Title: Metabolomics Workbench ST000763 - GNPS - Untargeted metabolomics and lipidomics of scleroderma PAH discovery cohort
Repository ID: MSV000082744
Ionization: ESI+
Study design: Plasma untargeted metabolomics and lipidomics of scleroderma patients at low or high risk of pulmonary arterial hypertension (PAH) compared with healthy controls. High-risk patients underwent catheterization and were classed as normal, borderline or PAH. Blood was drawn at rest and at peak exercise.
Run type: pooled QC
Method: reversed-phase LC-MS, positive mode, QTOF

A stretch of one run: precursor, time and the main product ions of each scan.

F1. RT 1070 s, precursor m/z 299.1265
BEGIN PEAKS
[57.0735, 6]
[59.0607, 6]
[96.9505, 13]
[130.9390, 66]
[153.0138, 6]
[187.0009, 100]
[240.1295, 5]
[243.0655, 38]
[257.1625, 6]
[280.9328, 7]
END PEAKS

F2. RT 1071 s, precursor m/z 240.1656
BEGIN PEAKS
[84.0826, 12]
[85.0410, 79]
[114.0696, 11]
[127.0883, 100]
[156.0738, 12]
[195.1284, 28]
[198.1288, 19]
[198.1596, 14]
[223.1172, 15]
[240.1689, 23]
END PEAKS

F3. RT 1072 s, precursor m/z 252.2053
BEGIN PEAKS
[101.0602, 10]
[102.1284, 19]
[126.0668, 34]
[151.0861, 21]
[168.1127, 56]
[179.1057, 9]
[210.1261, 9]
[210.1609, 52]
[235.1694, 64]
[252.2082, 100]
END PEAKS

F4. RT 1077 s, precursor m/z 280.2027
BEGIN PEAKS
[98.9761, 100]
[149.0222, 31]
[150.0260, 42]
[158.9978, 31]
[159.0340, 35]
[159.9987, 36]
[160.0355, 38]
[202.0504, 65]
[238.1546, 49]
[280.2033, 97]
END PEAKS

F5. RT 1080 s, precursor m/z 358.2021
BEGIN PEAKS
[229.0402, 5]
[256.9638, 47]
[341.0945, 100]
[358.2040, 16]
END PEAKS

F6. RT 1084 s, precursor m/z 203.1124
BEGIN PEAKS
[82.9994, 74]
[101.0106, 41]
[101.9473, 10]
[143.0133, 14]
[143.0250, 10]
[143.0555, 100]
[144.0324, 5]
[161.0723, 7]
[161.1064, 12]
[203.1120, 54]
END PEAKS

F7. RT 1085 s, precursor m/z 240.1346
BEGIN PEAKS
[85.0402, 36]
[127.0859, 67]
[139.0922, 6]
[149.0175, 5]
[157.9744, 11]
[180.9772, 36]
[198.0853, 6]
[198.1435, 5]
[223.1178, 7]
[240.1368, 100]
END PEAKS

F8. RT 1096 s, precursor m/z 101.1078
BEGIN PEAKS
[55.0582, 8]
[56.0615, 16]
[56.9842, 1]
[59.0636, 26]
[60.0480, 1]
[83.0022, 1]
[83.0917, 3]
[84.0904, 19]
[101.1095, 100]
END PEAKS

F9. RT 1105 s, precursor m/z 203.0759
BEGIN PEAKS
[82.9994, 100]
[101.0086, 74]
[101.9505, 5]
[102.9487, 5]
[125.0330, 7]
[143.0208, 24]
[143.0546, 67]
[161.0659, 9]
[162.0026, 10]
[203.0753, 14]
END PEAKS
